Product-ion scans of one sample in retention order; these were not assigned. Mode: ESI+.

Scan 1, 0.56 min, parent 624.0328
393.9687  5 / 477.9860  5 / 540.0038  13 / 558.0139  4 / 622.0286  100

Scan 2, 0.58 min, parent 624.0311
477.9881  5 / 540.0044  12 / 558.0151  4 / 622.0286  100

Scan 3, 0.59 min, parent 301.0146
107.0590  14 / 108.0669  30 / 159.0775  5 / 169.0622  8 / 170.0684  6 / 184.0746  5 / 185.0811  44 / 186.0891  100 / 187.0907  14 / 204.0316  20 / 205.0347  5 / 206.0289  5 / 219.0414  12 / 221.0575  49 / 222.0610  8 / 223.0548  19

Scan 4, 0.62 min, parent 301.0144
107.0587  13 / 108.0665  35 / 109.0720  5 / 159.0796  6 / 169.0615  6 / 170.0705  5 / 185.0804  58 / 186.0887  100 / 187.0900  11 / 204.0312  18 / 206.0287  6 / 219.0421  10 / 220.0451  4 / 221.0579  59 / 222.0609  7 / 223.0554  16

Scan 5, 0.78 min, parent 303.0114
99.9922  7 / 107.0576  17 / 108.0665  21 / 109.0696  7 / 116.0481  4 / 128.9627  4 / 142.0818  5 / 144.0624  5 / 146.0722  5 / 147.1156  8 / 153.0449  4 / 159.8545  4 / 168.0571  7 / 169.0623  11 / 170.0690  13 / 185.0807  53 / 186.0891  100 / 187.0934  10 / 204.0323  10 / 206.0282  5 / 219.0409  8 / 221.0576  31 / 222.0576  16 / 223.0544  13 / 253.1674  4

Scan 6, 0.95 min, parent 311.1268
114.0900  27 / 126.0940  8 / 142.0160  17 / 148.0913  9 / 150.0567  15 / 152.0368  36 / 154.9997  7 / 159.0611  19 / 161.0607  10 / 165.0737  9 / 169.0217  7 / 170.0472  44 / 187.0266  10 / 188.0592  21 / 198.0435  100 / 198.0918  17 / 206.0685  15 / 214.0158  8 / 216.0529  71 / 217.0559  11 / 218.1050  7 / 221.0535  9 / 234.0611  25 / 278.1331  8 / 281.0967  12 / 298.1043  9 / 299.1036  11 / 301.1068  9

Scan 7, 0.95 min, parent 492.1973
152.0370  18 / 170.0486  11 / 172.0442  100 / 173.0462  12 / 188.0596  8 / 190.0532  79 / 191.0574  8 / 208.0646  53 / 226.0780  6 / 265.1201  30 / 266.0292  52 / 266.1207  10 / 283.1307  43 / 284.0395  45 / 284.0919  6 / 284.1344  9 / 285.0403  8 / 285.1273  79 / 301.1450  13 / 302.0510  30 / 302.1461  6 / 303.0541  8 / 303.1375  59 / 304.1413  11 / 305.1404  6 / 379.1134  58 / 380.1201  13 / 397.1230  31

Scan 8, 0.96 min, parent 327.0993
96.0821  11 / 129.0102  7 / 168.0094  15 / 168.0307  11 / 169.0289  10 / 170.0248  100 / 171.0296  10 / 172.0446  7 / 181.9922  8 / 184.0251  6 / 186.0189  29 / 187.0247  6 / 188.0367  30 / 189.0390  8 / 196.0143  11 / 198.0439  8 / 202.8663  7 / 204.0333  12 / 214.0141  38 / 230.0310  7 / 232.0302  11 / 234.0659  9 / 279.0986  7 / 281.0937  89 / 282.1020  7 / 298.0961  16 / 299.1063  72 / 300.1080  15

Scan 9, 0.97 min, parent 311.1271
114.0890  19 / 141.0489  19 / 142.0677  8 / 150.0568  13 / 151.0780  7 / 152.0364  42 / 153.0408  13 / 156.8853  7 / 159.0607  13 / 168.0073  12 / 170.0240  9 / 170.0473  45 / 186.0193  10 / 188.0577  16 / 189.0596  11 / 198.0425  82 / 198.0917  21 / 198.1630  9 / 199.0404  14 / 203.0547  10 / 206.0681  9 / 216.0537  100 / 217.0541  10 / 234.0671  20 / 281.0950  20 / 283.0902  14 / 299.1006  17 / 301.1046  8

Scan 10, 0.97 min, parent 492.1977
152.0392  5 / 170.0474  17 / 172.0433  100 / 173.0491  7 / 190.0535  56 / 191.0577  6 / 208.0647  30 / 226.0733  6 / 265.1224  29 / 265.9879  6 / 266.0302  35 / 267.0378  5 / 283.1314  36 / 283.9974  5 / 284.0393  39 / 284.1370  6 / 285.0428  7 / 285.1284  57 / 286.1288  12 / 301.1419  17 / 302.0529  25 / 303.0499  8 / 303.1382  56 / 304.1418  10 / 379.1124  43 / 380.1154  7 / 397.1250  21 / 398.1252  7

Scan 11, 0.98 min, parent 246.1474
93.0661  6 / 96.0798  11 / 114.0920  11 / 133.0641  23 / 136.0718  59 / 137.0241  6 / 137.9588  9 / 140.9988  6 / 142.0694  53 / 144.0625  6 / 151.0739  97 / 151.1158  7 / 152.0372  52 / 152.0638  9 / 153.0639  6 / 154.0377  6 / 156.0772  8 / 157.0298  6 / 160.0805  37 / 170.0479  100 / 171.0506  10 / 174.0401  15 / 178.0796  6 / 188.0588  30 / 190.1079  8 / 199.1100  9 / 206.0689  10 / 233.8409  6

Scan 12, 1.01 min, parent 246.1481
96.0787  9 / 112.0363  6 / 114.0917  24 / 121.0496  5 / 133.0639  34 / 134.0620  5 / 136.0720  90 / 141.0249  4 / 142.0677  34 / 143.0683  5 / 150.0232  10 / 150.8472  5 / 151.0742  100 / 151.1720  6 / 152.0378  30 / 153.0426  8 / 153.0763  9 / 160.0794  15 / 170.0477  50 / 171.0508  10 / 172.9891  5 / 188.0579  21 / 189.0637  4 / 190.0739  5 / 192.0565  8 / 199.1125  8 / 206.0674  10 / 223.9962  5

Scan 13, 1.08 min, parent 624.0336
477.9882  6 / 540.0044  13 / 558.0145  5 / 622.0289  100

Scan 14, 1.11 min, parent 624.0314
477.9879  5 / 540.0045  12 / 558.0148  5 / 622.0285  100

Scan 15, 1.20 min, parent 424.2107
120.0805  4 / 152.0397  7 / 156.0076  4 / 157.0148  5 / 159.9802  5 / 168.0315  4 / 170.0453  9 / 172.0647  5 / 188.0588  7 / 197.0871  4 / 198.0430  100 / 198.9977  5 / 199.0446  7 / 200.0590  4 / 210.9028  4 / 216.0524  61 / 234.0642  18 / 265.1248  5 / 283.1346  5 / 295.1922  7 / 301.1390  6 / 311.1267  13 / 312.1334  8 / 326.9037  5 / 331.2113  7 / 339.2190  5 / 390.1721  4 / 413.9869  4

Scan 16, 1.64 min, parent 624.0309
393.9685  4 / 477.9881  5 / 540.0041  13 / 558.0149  5 / 622.0284  100

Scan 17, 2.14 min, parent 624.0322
477.9875  6 / 540.0043  12 / 558.0143  5 / 622.0287  100

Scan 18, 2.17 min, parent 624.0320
475.9927  4 / 477.9878  6 / 540.0047  13 / 558.0143  4 / 622.0287  100

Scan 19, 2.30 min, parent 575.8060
128.0698  100 / 129.0725  17 / 129.1020  48 / 141.1003  20 / 142.1045  13 / 147.1130  20 / 151.0864  12 / 156.0630  23 / 169.0968  39 / 170.1017  15 / 173.0465  15 / 186.1238  14 / 226.1517  19 / 244.1630  56 / 245.1661  13 / 257.1118  14 / 266.1420  12 / 285.1093  16 / 297.1897  25 / 315.2014  12 / 382.1621  19 / 424.7463  16 / 433.7563  29 / 455.2633  13 / 483.2969  14 / 513.2756  12 / 570.3287  12 / 575.8034  40

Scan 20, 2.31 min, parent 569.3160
102.0533  14 / 129.1015  58 / 141.1007  66 / 167.1146  13 / 169.0960  100 / 170.0999  14 / 171.1124  15 / 195.0730  15 / 195.1121  20 / 209.0739  14 / 215.1353  13 / 219.1484  15 / 240.1340  81 / 241.0803  17 / 241.1337  31 / 257.1955  17 / 266.1500  20 / 298.1375  25 / 324.1185  19 / 337.1845  33 / 342.1273  55 / 343.1299  15 / 347.2475  18 / 372.1012  15 / 413.1644  16 / 431.1782  15 / 479.2578  21 / 527.2876  16

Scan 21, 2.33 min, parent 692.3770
102.0532  16 / 129.0993  26 / 141.1015  43 / 169.0959  79 / 170.0991  12 / 195.0754  22 / 199.0723  16 / 213.0880  24 / 240.1339  66 / 241.0819  36 / 242.0831  13 / 259.0907  26 / 275.2065  10 / 298.1379  19 / 311.1687  24 / 324.1194  19 / 337.1861  15 / 342.1284  100 / 343.1324  16 / 360.1384  24 / 408.2212  25 / 413.1653  29 / 426.2385  15 / 479.2582  20 / 480.2582  10 / 499.3017  11 / 499.8107  10 / 540.0042  13

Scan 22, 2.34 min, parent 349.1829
96.0797  7 / 112.0825  9 / 129.1017  12 / 136.0740  8 / 137.0729  7 / 138.9668  7 / 140.0633  7 / 143.1168  13 / 145.0184  7 / 147.0457  7 / 147.1131  9 / 158.0927  8 / 159.0112  9 / 168.1036  7 / 175.0684  15 / 191.0891  7 / 197.1625  11 / 213.0861  8 / 226.1527  10 / 227.1595  8 / 237.0617  8 / 237.1082  8 / 244.1687  9 / 261.8595  7 / 317.9699  7 / 341.1548  7 / 345.2201  9 / 349.1804  100

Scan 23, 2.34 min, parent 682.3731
102.0562  20 / 129.1026  30 / 141.0998  37 / 169.0947  56 / 195.0751  42 / 195.1112  20 / 199.0706  21 / 212.2502  17 / 213.0860  17 / 240.1316  100 / 241.0787  19 / 242.0850  27 / 259.0893  18 / 311.1694  38 / 312.1703  21 / 337.1850  29 / 342.1289  81 / 360.1387  27 / 408.2166  20 / 413.1642  38 / 413.2046  21 / 451.2605  37 / 479.2579  38 / 523.2882  20 / 532.8254  31 / 550.2918  52 / 576.3218  19 / 622.0239  67

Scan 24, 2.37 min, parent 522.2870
120.0820  12 / 129.1015  44 / 139.0829  10 / 157.0968  14 / 167.0813  10 / 169.0953  12 / 185.0906  20 / 185.1644  100 / 186.1668  12 / 201.1209  16 / 203.1020  10 / 209.0909  13 / 213.1597  53 / 226.1138  23 / 244.1293  20 / 284.1199  17 / 285.1272  11 / 286.1225  11 / 300.1923  22 / 315.1661  12 / 345.1782  15 / 372.6954  14 / 412.2180  23 / 416.2144  14 / 460.2000  11 / 495.2493  12 / 499.2462  14 / 513.2618  15

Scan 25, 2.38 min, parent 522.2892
129.1008  43 / 141.1008  18 / 157.0975  22 / 169.0982  13 / 173.1273  9 / 185.0917  11 / 185.1636  100 / 186.0916  11 / 186.1657  9 / 213.1589  29 / 216.0971  8 / 226.1166  10 / 232.1305  9 / 241.1156  9 / 244.1300  21 / 256.1281  13 / 283.1408  9 / 284.1237  12 / 297.1513  9 / 309.1586  8 / 345.1723  10 / 350.1835  9 / 372.6940  21 / 412.2151  12 / 460.1980  9 / 477.2440  10 / 499.2417  10 / 513.2595  10

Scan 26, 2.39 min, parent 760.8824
141.1007  29 / 169.0976  42 / 170.1005  15 / 195.0763  22 / 213.0872  27 / 240.1337  43 / 241.0798  20 / 259.0930  42 / 266.1485  17 / 311.1696  19 / 316.1115  16 / 337.1881  13 / 342.1285  100 / 343.1354  27 / 360.1367  40 / 408.2225  29 / 409.2238  13 / 413.1621  81 / 414.1737  19 / 431.1774  25 / 432.1765  14 / 444.2449  56 / 445.2482  13 / 451.2636  13 / 479.2619  13 / 541.2997  16 / 612.3304  47 / 613.3399  14

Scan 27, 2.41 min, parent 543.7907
110.0705  19 / 129.1001  34 / 133.0603  21 / 141.1004  50 / 155.0794  22 / 171.1106  29 / 173.1290  100 / 199.1078  30 / 201.1259  19 / 217.0829  24 / 218.1478  39 / 228.1373  23 / 230.0750  22 / 243.1135  19 / 257.1238  20 / 304.1476  18 / 314.1313  17 / 330.1427  22 / 331.1206  29 / 358.1360  46 / 429.1709  27 / 440.3529  17 / 443.7252  33 / 444.2356  30 / 444.7310  23 / 445.1985  46 / 459.1860  21 / 538.2454  21

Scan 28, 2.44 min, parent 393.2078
120.0827  9 / 129.1014  17 / 130.1053  6 / 133.0649  7 / 148.0865  5 / 155.1201  5 / 157.1095  9 / 169.1190  6 / 184.9728  5 / 196.0476  7 / 199.1046  5 / 212.0562  5 / 227.1066  7 / 228.1282  5 / 248.1607  5 / 254.1315  5 / 258.0988  6 / 265.1022  5 / 272.1685  5 / 275.0938  5 / 283.1096  6 / 295.1909  7 / 300.1947  6 / 309.1530  6 / 311.1651  12 / 327.1577  7 / 329.1759  13 / 393.2080  100

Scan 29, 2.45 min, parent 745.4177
110.0756  11 / 130.0890  17 / 136.0780  18 / 199.1267  12 / 202.1224  12 / 225.1149  14 / 248.1432  14 / 260.1479  12 / 270.0444  12 / 308.1088  12 / 351.1286  15 / 373.0951  12 / 373.1949  12 / 398.4690  13 / 399.2255  14 / 402.2474  12 / 416.6787  14 / 436.9641  12 / 453.2812  13 / 466.5684  13 / 501.2644  12 / 504.6613  14 / 561.6315  13 / 562.7485  12 / 617.3665  13 / 622.0317  14 / 664.0516  18 / 745.4153  100

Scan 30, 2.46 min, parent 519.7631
96.0439  13 / 101.0700  19 / 113.0684  15 / 120.0792  55 / 129.0643  12 / 129.1018  100 / 130.1042  21 / 131.0820  17 / 133.0596  13 / 136.0717  17 / 141.0652  38 / 142.0630  11 / 151.0816  19 / 153.0638  12 / 155.0731  12 / 159.0762  24 / 167.0806  11 / 175.0948  11 / 197.1626  12 / 198.0864  64 / 214.0820  11 / 232.0889  13 / 259.1358  16 / 264.1386  11 / 269.1325  14 / 276.1698  28 / 285.1177  13 / 374.2313  11

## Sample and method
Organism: Homo sapiens
MS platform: maXis
Preparation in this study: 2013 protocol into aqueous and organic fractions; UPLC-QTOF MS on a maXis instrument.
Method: organic extract, maXis
Material: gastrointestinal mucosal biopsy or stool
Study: Human dataset
Repository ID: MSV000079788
